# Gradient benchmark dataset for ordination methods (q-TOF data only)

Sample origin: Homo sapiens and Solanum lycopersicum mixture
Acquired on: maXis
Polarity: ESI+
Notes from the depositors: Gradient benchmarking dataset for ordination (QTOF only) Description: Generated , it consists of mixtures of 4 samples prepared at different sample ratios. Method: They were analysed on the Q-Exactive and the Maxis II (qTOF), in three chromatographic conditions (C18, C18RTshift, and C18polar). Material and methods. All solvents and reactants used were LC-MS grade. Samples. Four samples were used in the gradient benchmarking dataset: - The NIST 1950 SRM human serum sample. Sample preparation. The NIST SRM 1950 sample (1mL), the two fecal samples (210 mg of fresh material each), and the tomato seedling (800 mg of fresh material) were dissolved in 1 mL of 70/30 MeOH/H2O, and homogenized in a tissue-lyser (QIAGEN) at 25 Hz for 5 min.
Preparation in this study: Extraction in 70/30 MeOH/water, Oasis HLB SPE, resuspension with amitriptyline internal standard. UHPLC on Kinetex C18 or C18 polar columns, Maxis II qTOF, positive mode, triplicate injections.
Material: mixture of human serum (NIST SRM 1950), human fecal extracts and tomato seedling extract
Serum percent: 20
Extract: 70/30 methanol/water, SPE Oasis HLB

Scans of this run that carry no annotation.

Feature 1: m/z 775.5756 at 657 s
strong (>30%): 419.2754 420.2802
medium (5-30%): 377.2667 379.2810 380.2851 401.2641 421.2822
weak (<5%): 184.0756 337.1986 359.2538 360.2592 416.3130 419.1151

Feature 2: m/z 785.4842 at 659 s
strong (>30%): 184.0736 785.4818
medium (5-30%): 185.0767 403.2819 404.2865 491.2619
weak (<5%): 401.2675 405.2923 492.2631 535.2914 783.5787

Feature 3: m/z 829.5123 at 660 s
strong (>30%): 829.5033
medium (5-30%): 471.3345 471.3831 519.2892
weak (<5%): 184.0773 211.1537 333.2042 335.2621 413.2185 472.3377 472.3836 473.3859 520.2993 551.2853 552.2777 553.2867 826.3734 827.4767

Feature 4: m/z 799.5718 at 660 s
strong (>30%): 403.2825 419.2770
medium (5-30%): 404.2853 420.2789 519.2990 521.2323
weak (<5%): 184.0728 359.2523 401.2650 421.2807

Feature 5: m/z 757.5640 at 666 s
strong (>30%): 377.2654 403.2812
medium (5-30%): 184.0725 378.2699 404.2845
weak (<5%): 405.2891

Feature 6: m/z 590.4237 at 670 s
strong (>30%): 210.1284 321.2774 359.2254 377.2357 401.2353
medium (5-30%): 180.1153 189.1217 191.0222 219.0188 219.1329 335.2273 360.2279 363.2178 378.2378 400.2735 400.7748 402.2411 419.2479

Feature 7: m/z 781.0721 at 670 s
strong (>30%): 403.2815
medium (5-30%): 210.1274 400.2739 400.7758 404.2848
weak (<5%): 184.0734 219.1336 401.2756

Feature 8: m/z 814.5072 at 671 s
strong (>30%): 332.1801 374.1895 375.1971 417.2090
medium (5-30%): 184.0726 278.0954 303.2691 333.1836 351.1958 364.1683 365.1791 376.2012 418.2101 434.2071 435.2188 436.2221 494.2315 610.4398

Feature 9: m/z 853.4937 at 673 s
strong (>30%): 437.2184 439.2177
medium (5-30%): 269.0309 283.0493 287.0406 297.0598 335.1883 339.1100 349.2047 350.2022 374.1982 375.1963 377.1986 379.1920 403.2831 438.2231 471.3398 499.3317

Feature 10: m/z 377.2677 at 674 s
strong (>30%): 113.0611 377.2657
medium (5-30%): 95.0492 98.9769 121.0646 125.0220 169.0228 295.2640 296.2700
weak (<5%): 102.0387 107.0886 119.0923 123.1171 165.0508 183.0046 220.8697 317.2516 369.2286

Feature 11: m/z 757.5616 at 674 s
strong (>30%): 377.2657 403.2812
medium (5-30%): 184.0730 378.2694 404.2844
weak (<5%): 125.0206 379.2703 405.2874

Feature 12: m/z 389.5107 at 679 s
strong (>30%): 136.0391
medium (5-30%): 95.0867 108.0443 110.0597 111.1164 133.0988 154.0486 164.0317 239.2338 348.2840 374.2696
weak (<5%): 220.0244 234.1199 325.2010 348.2368 374.2306 374.3482 375.2671

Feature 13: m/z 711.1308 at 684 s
strong (>30%): 711.1245
medium (5-30%): 117.0927 123.0456 184.0690 210.1284 219.2258 244.0301 283.0756 353.1652 381.3018 622.0392
weak (<5%): 177.0844 575.2781

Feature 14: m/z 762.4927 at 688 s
strong (>30%): 184.0730 219.1737 307.2260 403.2816
medium (5-30%): 220.1806 275.1966 308.2312 349.2334 381.2978 382.2992 404.2844 581.4189 582.4275
weak (<5%): 133.1016 149.1318 276.2039 350.2376 405.2932

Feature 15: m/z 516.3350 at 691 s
strong (>30%): 134.0592 160.0399 178.0502 238.0708
medium (5-30%): 132.0454 135.0630 161.0452 179.0546 182.0570 196.0609 197.0800 239.0775 257.2515
weak (<5%): 104.0527 133.1028 137.0633 144.0559 414.3020

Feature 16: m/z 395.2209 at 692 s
strong (>30%): 116.9838 173.0089 174.9898 176.9850 185.0099 189.0057
medium (5-30%): 130.9968 143.0002 145.0156 148.9624 158.9943 167.0365 170.9937 187.0244 191.0029 199.0051 199.0266 203.0229

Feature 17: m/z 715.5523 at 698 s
strong (>30%): 335.2556 403.2817
medium (5-30%): 336.2586 404.2849
weak (<5%): 405.2853

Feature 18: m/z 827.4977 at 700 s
strong (>30%): 519.2927 827.4911
medium (5-30%): 331.1988 520.2884 549.2684
weak (<5%): 135.0343 153.1355 184.0706 225.0700 252.1582 287.2119 317.8834 335.2172 335.2551 357.2740 415.3359 445.3275 550.2659

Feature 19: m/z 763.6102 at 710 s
strong (>30%): 379.2809 407.3130
medium (5-30%): 184.0728 380.2861 408.3160
weak (<5%): 381.2891

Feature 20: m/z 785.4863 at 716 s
strong (>30%): 184.0735 785.4813
medium (5-30%): 185.0772 491.2633 535.2886
weak (<5%): 492.2657 782.5669 783.4695 783.5588

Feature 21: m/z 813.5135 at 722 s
strong (>30%): 813.5125
medium (5-30%): 184.0726 519.2917 535.2878
weak (<5%): 185.0729 186.0440 243.0835 317.2071 325.1512 335.2608 447.3033 485.3523 497.3260 520.3005 521.2998 536.3013 703.4269 811.5093

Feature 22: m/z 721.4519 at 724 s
strong (>30%): 721.4454
medium (5-30%): 165.0540 184.0706 201.0409 237.1088 261.2148 263.2350 281.1733 295.1141 295.1603 313.2751 339.1456 447.3143 465.2123 497.3125 597.5038 719.4523 719.4846

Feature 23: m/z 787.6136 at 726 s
strong (>30%): 405.2971
medium (5-30%): 184.0735 406.3011 785.4803
weak (<5%): 407.3048

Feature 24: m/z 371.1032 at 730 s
strong (>30%): 267.0002 285.0092 299.0619
medium (5-30%): 149.0468 167.0568 225.0444 265.0222 268.0008 268.9776 281.0537 283.0262 286.0068 287.0104 300.0615 301.0642
weak (<5%): 169.0325 250.9706 269.9806

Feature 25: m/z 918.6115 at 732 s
strong (>30%): 490.2948 491.2997
medium (5-30%): 319.2394 337.2511 338.2544 357.2769 492.3065 508.3029 527.3112
weak (<5%): 159.1182 192.0660 209.1348 380.1830 526.3181 846.5856 864.5913 882.5941 901.6102

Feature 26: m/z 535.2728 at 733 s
strong (>30%): 535.2695
medium (5-30%): 223.0650 225.0420 285.0067 299.0591 355.0731 463.2785 476.2557 507.2773
weak (<5%): 226.0463 266.9966 283.0518 286.0104 356.0744 357.0722 447.2183 464.2867 477.2578

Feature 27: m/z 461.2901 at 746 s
strong (>30%): 165.0911
medium (5-30%): 137.0956 164.0815 166.0931 177.0946 414.3549 461.2879
weak (<5%): 107.0882 136.0865 149.0983 149.1320 185.0498 187.1048 191.1071 203.0965 203.1476 205.1246 231.1450

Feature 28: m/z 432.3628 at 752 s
strong (>30%): 151.0758 191.1056 414.3482
medium (5-30%): 150.0662 152.0805 415.3532
weak (<5%): 122.0726 123.0790 153.0900 164.0812 165.0929 175.0735 177.0898 192.1116 205.1220

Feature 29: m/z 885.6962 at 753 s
strong (>30%): 454.3428 455.3453
medium (5-30%): 456.3513 885.6914
weak (<5%): 249.1016 283.0154 329.1559 457.3526 602.3778

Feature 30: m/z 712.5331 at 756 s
strong (>30%): 260.2369
medium (5-30%): 145.1031 184.0699 231.2067 238.1145 243.2118 248.2347 261.2433 267.0909 278.2479 279.2514 514.4557 516.2064 532.4703 533.4656 695.5214 709.4625 710.4704

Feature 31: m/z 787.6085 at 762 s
strong (>30%): 184.0735 405.2958
medium (5-30%): 185.0788 406.3035
weak (<5%): 186.0817 275.1985 335.2601 378.3018 407.3018 423.3129 524.5032 784.5795

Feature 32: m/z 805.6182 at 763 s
strong (>30%): 184.0739 405.2963 423.3081
medium (5-30%): 284.0003 406.2994 424.3114 803.4695
weak (<5%): 107.0499 124.9986 125.0239 146.9675 180.1072 201.1454 239.1103 367.2475 378.2718 424.1740 621.4736

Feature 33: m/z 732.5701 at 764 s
strong (>30%): 184.0729 552.4982
medium (5-30%): 185.0760 262.2507 263.2433 272.2533 280.2672 298.2748 553.5024 554.5154 570.5168
weak (<5%): 109.1024 124.9983 268.2670 313.2700 333.1725 423.3147 516.4769

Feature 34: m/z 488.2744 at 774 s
strong (>30%): 317.1804
medium (5-30%): 85.0268 97.0271 110.9768 124.9965 162.1454 169.1015 179.0309 187.1521 195.0664 201.0038 261.0261 279.0430 287.0428 318.1801 321.1749 335.1978 335.2502

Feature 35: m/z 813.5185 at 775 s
strong (>30%): 184.0733 813.5085
medium (5-30%): 185.0786 519.2875 520.2925 535.2919
weak (<5%): 127.0359 133.0649 283.1175 317.2117 357.2752 409.3313 423.3134 521.3044 536.2798 622.0262 652.4634 810.5365

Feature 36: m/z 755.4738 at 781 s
strong (>30%): 184.0731
medium (5-30%): 409.3335 755.4669
weak (<5%): 124.9984 185.0782 335.2514 358.2845 367.3211 410.3308 491.2633 505.2805 753.4636 753.5152

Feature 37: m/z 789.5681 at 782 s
strong (>30%): 184.0739 789.5656
medium (5-30%): 185.0757 277.2213 335.2528 397.2759 415.2796 787.4995 787.5604
weak (<5%): 123.1144 137.1286 275.2110 278.2172 295.1516 313.2730 611.4657 771.5637 772.5549

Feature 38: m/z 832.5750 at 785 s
strong (>30%): 184.0758 313.2737 672.4899
medium (5-30%): 184.0466 261.2250 262.2525 280.2621 281.2623 314.2776 360.2294 404.3162 422.3319 434.2641 573.4873 654.4761 673.4990 832.5639
weak (<5%): 361.2340

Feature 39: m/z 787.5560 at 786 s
strong (>30%): 184.0735 787.5477
medium (5-30%): 185.0773
weak (<5%): 395.2585

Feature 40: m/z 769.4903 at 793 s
strong (>30%): 769.4859
medium (5-30%): 121.1025 184.0527 184.0738 195.0054 287.9631 297.2206 313.2774 335.1714 339.2702 340.2667 355.2664 357.2718 358.2800 654.4307 766.4392 767.4780

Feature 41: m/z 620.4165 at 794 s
strong (>30%): 477.9897 540.0063 558.0156
medium (5-30%): 289.9435 331.9552 351.9616 393.9716 413.9770 415.9724 455.9869 457.9839 475.9947 541.0073
weak (<5%): 269.9382 353.9605 373.9637 478.9881 620.4151

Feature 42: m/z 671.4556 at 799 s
strong (>30%): 335.1840 671.4521
medium (5-30%): 227.1261 306.2842 391.2094 392.2168 551.2742 567.2957 596.3002 610.2770 611.2966 627.3147 669.4800
weak (<5%): 236.2406 307.2863 336.1943 523.2560 524.2814

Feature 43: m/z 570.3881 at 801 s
strong (>30%): 182.0505
medium (5-30%): 183.0524 184.0450 194.0461 195.0472 196.0626 250.1124 252.1162 284.2910 302.0647 502.3296 503.3312 514.3146 515.3230 516.3188 568.4165 568.5666 570.3813

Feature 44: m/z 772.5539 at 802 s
strong (>30%): 184.0723 362.3052 363.3094
medium (5-30%): 121.0994 142.0869 181.0809 185.0728 295.1820 313.2723 314.2781 335.2618 357.2887 358.2830 407.3226 769.4918 770.4853 770.5739 772.5610

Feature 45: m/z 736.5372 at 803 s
strong (>30%): 736.5317
weak (<5%): 184.0717 185.0768 203.1446 308.2925 328.3085 482.3069 483.3082 556.4756 574.4751 592.4373 593.4301 610.4482 611.4512 717.5198 718.5271 719.5349 734.5217

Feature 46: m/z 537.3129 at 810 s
strong (>30%): 256.2626 283.2643 284.2947 311.2932 537.3091
medium (5-30%): 262.2549
weak (<5%): 102.0925 207.0960 233.2258 251.1723 255.2323 263.2590 274.2738 281.2883 282.2768 302.3070 311.2566 312.2936

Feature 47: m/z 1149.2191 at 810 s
strong (>30%): 307.2274 469.2796 497.3094 803.4243
medium (5-30%): 121.1016 233.1864 307.1201 308.2282 335.1521 335.2574 470.2826 471.2906 498.3152 567.4465 775.9785 804.4267 805.4272 806.4206

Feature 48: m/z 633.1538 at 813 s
strong (>30%): 633.1503
medium (5-30%): 225.0468 285.0119 299.0633 355.0701 356.0686 357.0686
weak (<5%): 223.0664 224.0637 226.0399 283.0394 287.0084 300.0627 301.0567 358.0625 359.0204 361.0252 373.0887

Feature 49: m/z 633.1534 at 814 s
strong (>30%): 633.1490
medium (5-30%): 223.0644 287.0102 299.0613 300.0588 301.0601 357.0688 358.0673
weak (<5%): 225.0465 226.0423 283.0484 285.0067 286.0073 355.0681 356.0713 359.0637 361.0225 373.0934

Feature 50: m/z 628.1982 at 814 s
strong (>30%): 223.0643 285.0099 299.0616 355.0694 356.0704
medium (5-30%): 167.0552 207.0302 224.0638 225.0427 267.0013 281.0513 286.0109 300.0605 301.0587 357.0665 359.0294 371.1004 429.0869

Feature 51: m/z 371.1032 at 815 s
strong (>30%): 266.9974 268.9804 285.0082 286.0079 299.0609
medium (5-30%): 149.0498 167.0559 169.0331 225.0463 250.9628 267.9942 270.9712 281.0482 283.0402 284.0248 287.0094 300.0617 303.0248

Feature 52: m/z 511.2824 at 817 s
strong (>30%): 142.9386
medium (5-30%): 196.2019 256.2612 257.2656 283.2588 370.3414 391.2811

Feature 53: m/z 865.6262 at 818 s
strong (>30%): 264.2679 520.5065 865.6216
medium (5-30%): 251.1225 252.2576 265.2691 267.1155 267.1462 282.2821 283.2688 293.1537 363.1490 490.5083 502.5042 521.5126 604.5387 605.5554 862.1614

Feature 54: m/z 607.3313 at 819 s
strong (>30%): 547.2705 548.2731
medium (5-30%): 460.2244 461.2345 549.2766 575.2681
weak (<5%): 447.2188 459.2188 462.2327 473.2349 487.2507 492.2535 505.2215 519.2413 520.2427 576.2701 578.2494 579.2933

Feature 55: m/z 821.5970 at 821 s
strong (>30%): 821.5958
medium (5-30%): 164.9199 184.0737 193.1225
weak (<5%): 142.9377 560.4945

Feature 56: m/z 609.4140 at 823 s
strong (>30%): 547.2644 607.2921
medium (5-30%): 460.2231 461.2294 497.4274 548.2776
weak (<5%): 95.0890 145.1063 149.1343 177.1684 179.0732 355.0681 425.2535 432.1855 447.2281 459.2265 549.2755 607.4514

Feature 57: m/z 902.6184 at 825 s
strong (>30%): 492.3090 493.3141
medium (5-30%): 339.2707 357.2776 494.3160
weak (<5%): 149.1318 175.1471 215.1844 229.1577 236.0913 322.2421 340.2622 344.1928 495.3160 510.3147 848.5794 866.6078 884.5904

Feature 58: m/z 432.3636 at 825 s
strong (>30%): 151.0763 191.1068
medium (5-30%): 135.0795 152.0832 164.0831 176.0819 189.0927 192.1113 205.1285
weak (<5%): 95.0842 121.0993 145.1026 150.0660 173.1001 177.0910 190.0977 203.1082 295.2947

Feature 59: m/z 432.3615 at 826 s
strong (>30%): 191.1065
medium (5-30%): 151.0760 152.0820 164.0839 173.0976 177.0924 189.0917 192.1093
weak (<5%): 123.0816 135.0863 150.0693 163.1084 165.0858 175.0743 176.0825 190.0984 203.1065 205.1218

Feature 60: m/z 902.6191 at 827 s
strong (>30%): 492.3111
medium (5-30%): 339.2680 357.2791 493.3134
weak (<5%): 236.0898 321.2585 340.2690 358.2792 494.3148 510.3222 848.5893 866.5988 902.6181

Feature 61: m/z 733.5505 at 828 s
strong (>30%): 184.0739 733.5412
medium (5-30%): 185.0791 731.4850
weak (<5%): 159.1183 161.1352 309.2631 322.2625 357.2769 415.3027 623.4182 731.5835

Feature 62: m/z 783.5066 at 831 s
strong (>30%): 184.0731
medium (5-30%): 146.9823 783.5042
weak (<5%): 185.0772 505.2766 519.2946 597.4777 721.4815

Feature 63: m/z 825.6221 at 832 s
strong (>30%): 397.3117
medium (5-30%): 357.2834 358.2802 398.3126
weak (<5%): 159.1179 164.0785 166.0586 189.1653 201.1663 241.1976 253.1947 287.1959 288.2047 302.1183 305.9746 379.2899 415.3209 753.5883

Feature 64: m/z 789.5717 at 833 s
strong (>30%): 184.0740 789.5654
medium (5-30%): 185.0798 397.2693 415.2819
weak (<5%): 221.1172 267.0970 340.2596 413.1884 416.2777 497.2987 647.5149 786.5737 787.5343

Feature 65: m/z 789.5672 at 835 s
strong (>30%): 789.5629
medium (5-30%): 184.0734
weak (<5%): 124.9978 150.0638 185.0709 247.1691 340.2794 357.2738 358.2849 359.2882 362.3058 397.2262 397.2669 398.2707 415.2814 416.2920 431.3074 647.4620

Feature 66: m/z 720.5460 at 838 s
strong (>30%): 720.5356
medium (5-30%): 148.9957 184.0712 239.2380 593.4641 717.4321 717.5274
weak (<5%): 391.2810 576.5056 597.4691

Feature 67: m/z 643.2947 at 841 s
strong (>30%): 643.2883
medium (5-30%): 273.2211 333.2019
weak (<5%): 105.0680 107.0854 108.0950 223.1095

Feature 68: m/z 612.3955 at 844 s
strong (>30%): 182.0508 196.0651 544.3331 612.3925
medium (5-30%): 183.0514 184.0444 194.0459 197.0657 250.1106 545.3339 556.3346 557.3326
weak (<5%): 93.0703 149.0994 169.0473 502.3393 514.3337 557.9984

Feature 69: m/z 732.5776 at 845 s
strong (>30%): 184.0734 414.2976
medium (5-30%): 135.1170 149.1383 173.1297 185.0747 201.1641 203.1814 215.1790 229.1608 257.1906 321.2566 322.2578 339.2661 357.2783 369.2498 415.3016 713.4885

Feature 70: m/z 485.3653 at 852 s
strong (>30%): 93.0714 130.9999 155.0072 168.9816 171.0262 188.9676 189.0035 189.9736 200.9656 203.0189 220.9888 251.0573 255.2383 279.0918 311.9917 313.2770 412.1958 483.3926

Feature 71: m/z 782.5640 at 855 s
strong (>30%): 184.0737 464.2836
medium (5-30%): 146.9817 185.0769 201.1644 339.2692 465.2841 597.4860
weak (<5%): 86.0973 125.0017 126.0217 208.0674 215.1791 247.2480 466.2945 598.4728 721.4644 780.5569

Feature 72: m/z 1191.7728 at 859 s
strong (>30%): 335.2566 497.3101
medium (5-30%): 261.2194 335.1503 336.2640 337.1490 409.1894 498.3129 499.3193 571.2331 596.4756 803.9999 831.4508 832.4503 833.4478 834.4591
weak (<5%): 313.0953 479.3005

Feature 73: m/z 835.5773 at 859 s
strong (>30%): 335.2574
medium (5-30%): 123.1143 133.0997 161.1305 173.1372 184.0707 187.1547 259.2058 261.2209 336.2571 337.2758 595.4715 613.4734 614.4817
weak (<5%): 243.2141 279.2397 333.1995 596.4854

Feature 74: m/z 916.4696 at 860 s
strong (>30%): 329.1563 402.1853 403.1862
medium (5-30%): 134.9790 291.0628 328.1507 330.1505 335.2562 372.1808 400.1936 401.1831 404.1729 419.1864 430.1666 490.2025 564.2157 824.4479 825.4605
